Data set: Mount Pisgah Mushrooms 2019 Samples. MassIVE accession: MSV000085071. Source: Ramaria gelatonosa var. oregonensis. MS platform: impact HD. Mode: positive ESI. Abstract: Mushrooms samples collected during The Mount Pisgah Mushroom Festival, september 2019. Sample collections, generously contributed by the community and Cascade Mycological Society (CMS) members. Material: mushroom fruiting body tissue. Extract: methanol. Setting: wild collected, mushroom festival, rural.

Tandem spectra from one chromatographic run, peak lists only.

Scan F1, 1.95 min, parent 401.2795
1. 70.032 41
2. 86.066 59
3. 112.060 23
4. 116.043 26
5. 129.079 27
6. 143.094 24
7. 144.041 33
8. 157.076 28
9. 173.106 24
10. 175.096 25
11. 183.094 28
12. 183.129 24
13. 187.090 26
14. 187.125 31
15. 200.109 34
16. 201.107 30
17. 225.153 73
18. 228.116 27
19. 229.101 22
20. 288.188 48
21. 384.250 26
22. 401.280 100

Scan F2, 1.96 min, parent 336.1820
1. 72.048 11
2. 110.046 5
3. 120.054 100
4. 121.057 7
5. 136.051 7
6. 188.051 6
7. 219.132 10
8. 237.107 7

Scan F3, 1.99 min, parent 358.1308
1. 72.049 10
2. 84.014 7
3. 86.066 35
4. 110.069 20
5. 153.080 19
6. 197.109 9
7. 199.164 12
8. 215.121 10
9. 216.011 28
10. 230.027 42
11. 242.031 9
12. 244.008 9
13. 244.044 60
14. 256.009 33
15. 269.043 26
16. 287.053 79
17. 288.055 8
18. 299.054 52
19. 340.123 8
20. 341.103 90
21. 342.106 14
22. 358.130 100

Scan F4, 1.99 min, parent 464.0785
1. 70.033 8
2. 86.067 22
3. 120.056 13
4. 124.010 12
5. 129.078 8
6. 136.050 11
7. 148.038 9
8. 156.005 11
9. 161.071 11
10. 173.107 16
11. 185.071 8
12. 199.160 8
13. 217.116 8
14. 313.064 11
15. 325.015 12
16. 331.036 12
17. 335.030 25
18. 336.156 22
19. 337.026 10
20. 349.048 10
21. 446.064 11
22. 464.077 100

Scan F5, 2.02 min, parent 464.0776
1. 86.066 21
2. 102.028 15
3. 120.054 11
4. 124.012 10
5. 129.078 27
6. 136.051 16
7. 162.057 9
8. 173.108 14
9. 175.096 9
10. 189.069 9
11. 215.123 9
12. 291.041 10
13. 307.005 8
14. 331.032 16
15. 333.031 9
16. 335.030 34
17. 336.155 18
18. 337.026 12
19. 349.050 12
20. 446.068 13
21. 447.060 9
22. 464.079 100

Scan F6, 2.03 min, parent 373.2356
1. 72.049 9
2. 84.014 13
3. 84.050 9
4. 86.067 39
5. 116.044 13
6. 120.055 9
7. 129.076 25
8. 132.076 6
9. 136.051 7
10. 144.042 100
11. 145.044 6
12. 146.038 15
13. 157.111 12
14. 161.071 53
15. 173.109 10
16. 175.095 8
17. 185.144 16
18. 197.109 7
19. 199.163 10
20. 200.110 8
21. 274.163 7
22. 340.120 6

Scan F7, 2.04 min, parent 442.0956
1. 84.014 80
2. 102.027 100
3. 124.990 9
4. 134.020 24
5. 152.003 67
6. 154.001 22
7. 180.001 67
8. 181.998 20
9. 207.998 29
10. 209.995 10
11. 218.020 54
12. 220.017 17
13. 246.016 66
14. 247.020 12
15. 248.014 21
16. 263.044 67
17. 264.044 12
18. 265.041 23
19. 291.040 44
20. 292.027 13
21. 293.036 15
22. 313.046 10

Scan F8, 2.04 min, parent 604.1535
1. 134.021 11
2. 180.045 25
3. 192.046 20
4. 210.057 18
5. 228.070 23
6. 230.020 10
7. 246.082 100
8. 247.085 10
9. 291.040 16
10. 313.046 10
11. 387.067 49
12. 388.069 13
13. 389.067 18
14. 391.061 27
15. 399.067 13
16. 417.080 18
17. 435.086 13
18. 502.099 11
19. 520.107 35
20. 522.107 14
21. 532.109 21
22. 550.121 25

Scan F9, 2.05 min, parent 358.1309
1. 72.048 10
2. 84.014 5
3. 86.066 9
4. 110.069 15
5. 153.080 17
6. 215.121 5
7. 216.011 25
8. 216.048 5
9. 230.028 29
10. 244.009 8
11. 244.045 47
12. 245.048 6
13. 256.010 27
14. 269.042 25
15. 287.054 58
16. 288.056 8
17. 299.054 46
18. 300.057 11
19. 340.119 7
20. 341.103 84
21. 342.107 12
22. 358.130 100

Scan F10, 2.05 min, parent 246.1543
1. 70.034 4
2. 84.050 6
3. 84.998 100
4. 86.001 6
5. 91.025 6
6. 99.016 10
7. 110.044 4
8. 130.041 7
9. 144.078 16
10. 158.037 6
11. 187.076 9
12. 246.155 12

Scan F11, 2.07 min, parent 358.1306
1. 72.049 10
2. 86.066 12
3. 110.069 23
4. 153.079 15
5. 216.012 41
6. 230.028 33
7. 231.031 5
8. 242.030 6
9. 244.009 11
10. 244.045 50
11. 245.047 6
12. 256.010 32
13. 256.045 5
14. 269.042 26
15. 287.054 66
16. 288.056 9
17. 299.055 56
18. 300.057 7
19. 340.120 7
20. 341.104 81
21. 342.107 15
22. 358.130 100

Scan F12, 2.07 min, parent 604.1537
1. 180.045 25
2. 192.046 22
3. 210.058 17
4. 228.070 31
5. 230.022 11
6. 246.081 100
7. 247.085 12
8. 291.041 14
9. 313.047 11
10. 323.032 12
11. 387.066 57
12. 388.068 12
13. 389.066 19
14. 391.062 28
15. 393.059 11
16. 399.067 12
17. 417.078 18
18. 435.091 17
19. 502.096 14
20. 520.109 33
21. 532.109 22
22. 550.120 27

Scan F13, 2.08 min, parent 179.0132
1. 65.004 16
2. 77.009 9
3. 91.025 22
4. 93.043 5
5. 95.059 6
6. 104.943 7
7. 112.962 6
8. 117.029 7
9. 118.987 100
10. 119.986 7
11. 120.057 14
12. 121.003 10
13. 121.037 5
14. 135.991 75
15. 136.052 6
16. 146.983 6
17. 148.993 6
18. 149.011 8
19. 151.016 5
20. 179.014 56

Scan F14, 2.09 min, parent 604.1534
1. 180.045 24
2. 192.047 23
3. 210.058 21
4. 228.070 28
5. 230.020 14
6. 246.082 100
7. 247.085 17
8. 291.040 13
9. 323.032 11
10. 387.066 54
11. 388.070 12
12. 389.065 14
13. 391.062 34
14. 399.066 11
15. 417.078 19
16. 421.072 12
17. 435.090 15
18. 502.100 11
19. 520.108 35
20. 532.109 18
21. 550.119 20
22. 552.116 11

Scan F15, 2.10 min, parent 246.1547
1. 84.051 9
2. 84.998 100
3. 86.067 14
4. 99.015 11
5. 105.042 5
6. 110.043 4
7. 120.054 13
8. 144.080 11
9. 158.039 4
10. 187.076 11
11. 246.152 8

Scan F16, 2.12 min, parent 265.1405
1. 72.049 55
2. 103.026 6
3. 120.055 100
4. 121.057 8
5. 153.079 8
6. 166.065 19

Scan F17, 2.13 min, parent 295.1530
1. 91.025 13
2. 119.023 17
3. 136.051 100
4. 137.054 6

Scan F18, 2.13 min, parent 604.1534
1. 180.045 21
2. 181.052 10
3. 192.046 21
4. 210.058 18
5. 228.071 28
6. 230.019 11
7. 246.082 100
8. 247.085 15
9. 291.039 16
10. 311.099 11
11. 387.066 54
12. 389.063 19
13. 391.061 29
14. 393.059 12
15. 399.065 11
16. 417.077 20
17. 421.072 11
18. 435.090 12
19. 520.109 32
20. 522.108 12
21. 532.106 18
22. 550.118 20

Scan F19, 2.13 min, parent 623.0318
1. 136.051 4
2. 289.930 5
3. 291.927 4
4. 295.151 4
5. 331.944 9
6. 351.952 7
7. 353.950 4
8. 358.129 4
9. 393.962 15
10. 413.970 10
11. 415.964 13
12. 455.981 14
13. 457.981 5
14. 475.990 17
15. 477.984 30
16. 478.978 4
17. 540.003 82
18. 541.006 9
19. 558.015 24
20. 623.032 100

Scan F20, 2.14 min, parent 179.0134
1. 65.007 8
2. 79.022 7
3. 103.026 5
4. 118.986 100
5. 119.989 4
6. 121.002 20
7. 135.991 48
8. 136.993 6
9. 163.988 4
10. 179.012 60

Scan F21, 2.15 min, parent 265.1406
1. 72.049 55
2. 103.025 5
3. 120.055 100
4. 121.058 10
5. 131.024 5
6. 153.079 8
7. 166.065 22

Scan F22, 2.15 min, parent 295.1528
1. 91.025 14
2. 119.023 20
3. 136.051 100
4. 137.054 6

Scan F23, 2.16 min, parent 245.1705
1. 70.032 8
2. 84.051 10
3. 84.999 51
4. 86.067 100
5. 91.025 10
6. 99.016 13
7. 105.042 10
8. 120.055 17
9. 129.078 11
10. 130.038 5
11. 132.079 8
12. 135.057 6
13. 151.052 6
14. 155.043 5
15. 156.058 6
16. 175.098 5
17. 200.111 4

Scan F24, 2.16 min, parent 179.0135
1. 65.005 9
2. 91.027 9
3. 103.028 4
4. 107.992 7
5. 118.987 100
6. 119.990 8
7. 120.054 9
8. 121.001 17
9. 135.991 53
10. 136.996 6
11. 179.013 63

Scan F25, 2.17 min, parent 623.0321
1. 136.052 4
2. 269.924 4
3. 289.931 5
4. 311.098 4
5. 331.944 8
6. 333.938 4
7. 351.951 7
8. 393.963 16
9. 413.971 10
10. 415.966 9
11. 455.983 15
12. 457.982 4
13. 475.989 16
14. 477.985 28
15. 540.003 77
16. 541.006 7
17. 558.014 28
18. 623.031 100

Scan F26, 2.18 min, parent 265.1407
1. 72.049 43
2. 86.066 4
3. 103.026 5
4. 110.044 5
5. 116.043 5
6. 120.055 100
7. 121.058 7
8. 149.036 5
9. 153.080 13
10. 166.064 23

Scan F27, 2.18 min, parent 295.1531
1. 91.025 17
2. 119.023 19
3. 136.051 100
4. 137.054 6

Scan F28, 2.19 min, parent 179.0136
1. 74.990 4
2. 77.007 15
3. 79.023 8
4. 80.020 5
5. 90.988 5
6. 91.027 16
7. 103.028 7
8. 105.017 5
9. 117.034 6
10. 118.987 99
11. 119.989 9
12. 120.057 15
13. 121.002 15
14. 131.032 5
15. 131.063 4
16. 135.066 7
17. 135.991 100
18. 136.996 7
19. 179.013 82

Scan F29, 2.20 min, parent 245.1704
1. 70.032 5
2. 81.039 5
3. 84.015 5
4. 84.051 16
5. 84.998 38
6. 86.067 100
7. 87.070 4
8. 91.023 6
9. 99.015 8
10. 102.061 5
11. 103.026 7
12. 105.043 7
13. 107.058 6
14. 110.043 5
15. 116.043 4
16. 120.054 18
17. 123.055 5
18. 123.089 6
19. 129.076 5
20. 132.075 7
21. 136.054 7
22. 144.077 7

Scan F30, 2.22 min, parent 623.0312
1. 289.934 5
2. 331.944 6
3. 351.950 5
4. 373.958 4
5. 393.965 16
6. 413.971 8
7. 415.965 9
8. 455.982 13
9. 457.981 5
10. 475.990 15
11. 477.985 29
12. 540.004 84
13. 541.007 9
14. 558.014 25
15. 588.299 5
16. 623.031 100

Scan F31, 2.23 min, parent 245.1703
1. 70.034 4
2. 84.049 11
3. 84.999 21
4. 86.066 100
5. 91.025 4
6. 110.044 4
7. 120.055 11
8. 129.077 5
9. 132.077 6

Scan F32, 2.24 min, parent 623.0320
1. 129.077 4
2. 159.055 6
3. 159.090 4
4. 173.108 4
5. 187.089 6
6. 201.105 4
7. 269.923 4
8. 289.929 4
9. 331.944 7
10. 351.952 5
11. 393.963 12
12. 413.971 8
13. 415.964 9
14. 455.981 11
15. 457.979 4
16. 475.990 15
17. 477.985 27
18. 540.003 76
19. 541.005 8
20. 558.015 24
21. 588.303 6
22. 623.031 100

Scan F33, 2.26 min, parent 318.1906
1. 72.048 16
2. 86.067 20
3. 87.026 4
4. 102.062 6
5. 110.043 5
6. 114.065 17
7. 116.044 6
8. 120.055 9
9. 129.078 5
10. 132.078 5
11. 159.091 100
12. 160.094 6
13. 173.073 5
14. 187.088 5

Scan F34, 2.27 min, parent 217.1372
1. 84.050 24
2. 85.058 5
3. 86.032 10
4. 86.066 100
5. 91.025 8
6. 95.056 14
7. 97.036 6
8. 105.042 9
9. 109.073 6
10. 110.043 12
11. 111.016 5
12. 117.043 6
13. 120.052 7
14. 129.048 8
15. 131.061 6
16. 142.057 5
17. 143.062 5
18. 144.058 6
19. 146.095 58
20. 147.096 9
21. 150.067 5
22. 198.130 12

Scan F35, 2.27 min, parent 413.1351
1. 86.067 11
2. 110.043 6
3. 116.044 8
4. 120.040 7
5. 120.054 8
6. 129.076 7
7. 136.037 100
8. 137.000 5
9. 137.042 8
10. 143.094 5
11. 162.019 72
12. 163.020 6
13. 169.113 5
14. 171.092 5
15. 183.093 5
16. 185.145 5
17. 187.091 4
18. 201.105 6
19. 280.091 5
20. 281.086 32

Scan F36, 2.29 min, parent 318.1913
1. 72.048 12
2. 86.066 16
3. 102.063 8
4. 114.065 16
5. 116.044 4
6. 120.055 8
7. 159.090 100
8. 160.093 7
9. 173.109 5

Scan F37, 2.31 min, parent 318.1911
1. 72.048 12
2. 86.067 15
3. 87.026 5
4. 102.063 10
5. 114.065 15
6. 159.091 100
7. 160.094 6
8. 173.108 5

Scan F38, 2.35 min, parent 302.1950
1. 72.049 47
2. 86.067 20
3. 120.054 5
4. 128.045 5
5. 129.078 5
6. 132.077 9
7. 143.094 100
8. 144.098 8
9. 157.110 5
10. 169.054 7
11. 171.091 9
12. 186.093 12
13. 231.154 5

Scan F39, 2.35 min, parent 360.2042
1. 70.033 15
2. 72.049 27
3. 84.014 20
4. 84.050 11
5. 86.067 63
6. 102.027 28
7. 110.043 14
8. 120.054 15
9. 129.077 25
10. 132.078 18
11. 138.067 22
12. 156.080 30
13. 157.111 28
14. 175.093 13
15. 177.129 19
16. 183.093 93
17. 185.145 13
18. 201.105 100
19. 209.092 11
20. 215.121 10
21. 269.196 17
22. 305.190 10

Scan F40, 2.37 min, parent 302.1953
1. 72.049 48
2. 86.067 34
3. 110.044 7
4. 129.077 5
5. 132.077 8
6. 143.094 100
7. 144.042 4
8. 144.097 5
9. 157.111 13
10. 169.056 9
11. 171.093 8
12. 186.092 10
13. 231.153 4

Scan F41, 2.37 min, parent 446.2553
1. 72.049 13
2. 86.067 11
3. 104.043 8
4. 114.064 5
5. 129.077 7
6. 136.999 27
7. 157.075 13
8. 159.091 100
9. 160.094 8
10. 161.070 33
11. 162.055 5
12. 167.013 5
13. 171.128 5
14. 187.088 46
15. 194.062 6
16. 224.075 9
17. 260.146 9
18. 282.167 8
19. 296.043 6
20. 356.068 23
21. 357.070 5
22. 427.143 15

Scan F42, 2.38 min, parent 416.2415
1. 72.049 50
2. 86.067 100
3. 110.044 28
4. 116.044 57
5. 129.078 68
6. 134.056 27
7. 136.999 41
8. 143.094 24
9. 144.041 31
10. 147.053 29
11. 157.075 40
12. 158.070 27
13. 162.055 22
14. 169.040 23
15. 171.092 38
16. 175.098 28
17. 185.145 47
18. 186.067 31
19. 194.062 48
20. 200.084 33
21. 201.105 35
22. 214.099 24

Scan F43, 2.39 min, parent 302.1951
1. 70.033 7
2. 72.049 44
3. 84.050 8
4. 86.067 100
5. 100.047 6
6. 110.044 16
7. 116.044 6
8. 118.060 9
9. 129.077 12
10. 132.078 10
11. 143.094 67
12. 144.042 15
13. 146.038 9
14. 157.111 51
15. 159.069 10
16. 169.054 23
17. 171.093 6
18. 188.051 19
19. 189.103 11
20. 213.048 8
21. 231.154 6
22. 239.132 8

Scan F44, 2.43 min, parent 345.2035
1. 72.049 26
2. 86.067 14
3. 110.044 5
4. 124.050 6
5. 127.061 22
6. 132.077 9
7. 141.079 29
8. 142.062 38
9. 166.065 30
10. 169.076 33
11. 170.061 5
12. 183.093 7
13. 186.104 7
14. 187.088 100
15. 188.092 11
16. 197.074 10
17. 200.120 9
18. 201.105 9
19. 212.074 37
20. 214.101 5
21. 229.102 19
22. 246.130 11

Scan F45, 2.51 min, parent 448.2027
1. 72.049 18
2. 86.066 59
3. 110.044 16
4. 116.044 14
5. 120.055 39
6. 129.078 22
7. 136.051 21
8. 136.999 34
9. 144.041 14
10. 167.013 52
11. 171.129 12
12. 173.108 18
13. 183.093 12
14. 185.145 21
15. 187.125 19
16. 194.062 100
17. 195.065 14
18. 201.105 34
19. 229.101 17
20. 265.141 15
21. 282.168 26
22. 448.201 29

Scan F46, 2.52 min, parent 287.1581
1. 70.032 58
2. 84.050 45
3. 85.035 37
4. 86.067 88
5. 98.032 50
6. 110.044 44
7. 112.059 40
8. 116.044 84
9. 129.077 92
10. 130.073 35
11. 146.094 38
12. 153.117 32
13. 158.070 42
14. 170.075 43
15. 174.067 54
16. 175.098 60
17. 181.114 43
18. 182.098 34
19. 184.113 37
20. 224.148 32
21. 228.106 53
22. 287.158 100

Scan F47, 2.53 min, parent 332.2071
1. 70.033 8
2. 72.049 69
3. 74.028 43
4. 86.066 67
5. 110.044 10
6. 116.043 11
7. 120.054 24
8. 128.082 75
9. 129.079 9
10. 132.077 70
11. 136.052 14
12. 138.067 21
13. 146.021 13
14. 155.095 12
15. 169.112 17
16. 173.108 86
17. 183.092 12
18. 187.124 55
19. 197.110 11
20. 201.105 25
21. 215.121 26
22. 233.134 100

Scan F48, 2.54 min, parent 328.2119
1. 70.033 62
2. 72.049 17
3. 74.029 5
4. 86.067 21
5. 110.044 6
6. 120.055 6
7. 128.082 7
8. 129.077 9
9. 132.077 8
10. 136.052 11
11. 169.112 100
12. 170.115 7
13. 173.107 8
14. 183.130 24
15. 187.124 6
16. 197.110 15
17. 211.127 5
18. 215.121 42
19. 216.124 5
20. 229.138 10
21. 231.153 12
22. 233.134 8

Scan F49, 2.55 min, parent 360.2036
1. 72.049 67
2. 84.014 32
3. 86.066 56
4. 102.027 59
5. 110.043 7
6. 116.044 21
7. 120.055 69
8. 129.078 11
9. 132.077 80
10. 143.095 15
11. 156.080 9
12. 183.093 10
13. 197.110 94
14. 198.112 9
15. 201.105 100
16. 202.109 7
17. 219.132 11
18. 225.106 7
19. 229.102 24
20. 243.118 87
21. 244.122 6
22. 341.104 9

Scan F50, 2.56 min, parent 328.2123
1. 70.033 71
2. 72.049 13
3. 84.051 9
4. 86.066 48
5. 110.044 10
6. 116.045 4
7. 120.055 12
8. 129.077 15
9. 132.077 5
10. 136.053 6
11. 146.021 4
12. 169.112 100
13. 170.114 8
14. 173.108 5
15. 175.098 5
16. 183.130 12
17. 185.145 17
18. 197.109 9
19. 215.121 95
20. 216.125 10
21. 229.137 7
22. 231.153 11

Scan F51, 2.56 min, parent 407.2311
1. 86.067 23
2. 120.055 75
3. 129.078 17
4. 136.051 39
5. 143.094 9
6. 159.068 10
7. 159.091 10
8. 164.085 56
9. 194.098 11
10. 196.114 15
11. 210.094 18
12. 212.111 31
13. 230.122 65
14. 231.126 8
15. 233.147 10
16. 256.046 18
17. 274.058 34
18. 277.177 11
19. 323.186 100
20. 324.188 18
21. 353.197 18
22. 371.209 19

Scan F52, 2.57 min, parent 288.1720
1. 70.033 33
2. 84.051 22
3. 86.066 100
4. 110.044 32
5. 115.060 21
6. 120.055 87
7. 129.077 50
8. 130.062 32
9. 141.079 18
10. 146.093 73
11. 147.089 41
12. 156.058 55
13. 157.111 31
14. 168.060 29
15. 170.075 51
16. 172.038 26
17. 174.066 41
18. 181.113 18
19. 183.072 32
20. 216.085 28
21. 217.115 39
22. 229.080 49

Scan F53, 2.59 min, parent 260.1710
1. 84.998 100
2. 86.002 4
3. 144.078 9
4. 194.136 6
5. 201.094 17
6. 260.171 12

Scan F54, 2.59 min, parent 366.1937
1. 70.032 6
2. 72.049 8
3. 74.029 6
4. 84.050 5
5. 86.067 12
6. 101.042 9
7. 110.044 7
8. 120.056 29
9. 128.082 16
10. 129.077 14
11. 135.080 9
12. 136.051 80
13. 137.054 8
14. 138.032 9
15. 155.096 5
16. 157.111 5
17. 166.065 8
18. 173.108 100
19. 174.111 9
20. 196.078 6
21. 196.151 5
22. 207.095 13

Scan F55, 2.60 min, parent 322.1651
1. 70.033 14
2. 72.049 25
3. 84.052 9
4. 86.067 25
5. 110.044 33
6. 116.044 6
7. 120.055 100
8. 121.058 11
9. 127.060 5
10. 129.078 43
11. 130.061 6
12. 136.051 9
13. 166.039 9
14. 166.065 35
15. 167.069 5
16. 174.069 5
17. 177.080 12
18. 197.111 5
19. 223.090 8
20. 237.145 12
21. 276.131 5
22. 320.168 8

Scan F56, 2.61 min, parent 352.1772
1. 70.033 5
2. 72.049 22
3. 86.066 13
4. 91.025 5
5. 103.026 5
6. 110.044 8
7. 114.064 10
8. 119.023 7
9. 120.054 93
10. 121.058 7
11. 129.077 8
12. 132.077 5
13. 136.051 68
14. 137.053 5
15. 159.091 100
16. 160.094 8
17. 166.065 65
18. 175.098 6
19. 187.089 10
20. 207.094 13
21. 235.092 5
22. 253.103 20

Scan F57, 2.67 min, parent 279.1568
1. 69.037 10
2. 70.032 9
3. 84.014 8
4. 84.051 21
5. 86.066 92
6. 91.026 7
7. 103.027 7
8. 110.045 16
9. 116.046 10
10. 119.024 6
11. 120.055 100
12. 121.060 8
13. 129.077 18
14. 130.039 7
15. 132.057 6
16. 136.053 9
17. 156.054 5
18. 163.016 5
19. 166.065 12
20. 167.063 5
21. 171.095 4
22. 220.079 8

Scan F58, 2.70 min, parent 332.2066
1. 86.066 37
2. 128.082 18
3. 173.108 100
4. 174.111 7

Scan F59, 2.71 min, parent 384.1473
1. 72.049 8
2. 237.998 12
3. 238.982 69
4. 239.985 10
5. 256.994 8
6. 296.043 100
7. 297.047 17
8. 367.120 30
9. 368.123 6
10. 384.147 27

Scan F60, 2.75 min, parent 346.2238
1. 74.028 7
2. 86.066 42
3. 101.043 11
4. 132.078 10
5. 142.099 20
6. 143.095 9
7. 169.112 4
8. 187.124 100
9. 188.128 7
10. 215.121 9
11. 233.134 12

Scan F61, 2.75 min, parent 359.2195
1. 86.066 56
2. 88.010 5
3. 113.081 5
4. 120.055 9
5. 132.077 10
6. 138.067 9
7. 141.079 37
8. 155.095 25
9. 156.079 40
10. 157.082 5
11. 166.065 16
12. 183.093 31
13. 184.078 5
14. 187.088 6
15. 200.120 33
16. 201.105 100
17. 202.108 12
18. 212.074 9
19. 229.102 6

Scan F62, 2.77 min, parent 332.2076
1. 86.066 63
2. 128.082 12
3. 132.077 14
4. 154.101 4
5. 173.108 100
6. 174.111 6
7. 201.104 6
8. 219.117 9

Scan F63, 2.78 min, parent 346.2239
1. 74.028 18
2. 86.067 100
3. 87.070 6
4. 120.054 8
5. 132.077 35
6. 142.099 35
7. 152.084 11
8. 169.112 12
9. 185.145 5
10. 187.125 71
11. 188.128 5
12. 197.110 9
13. 199.163 4
14. 215.122 22
15. 233.133 56
16. 234.136 5
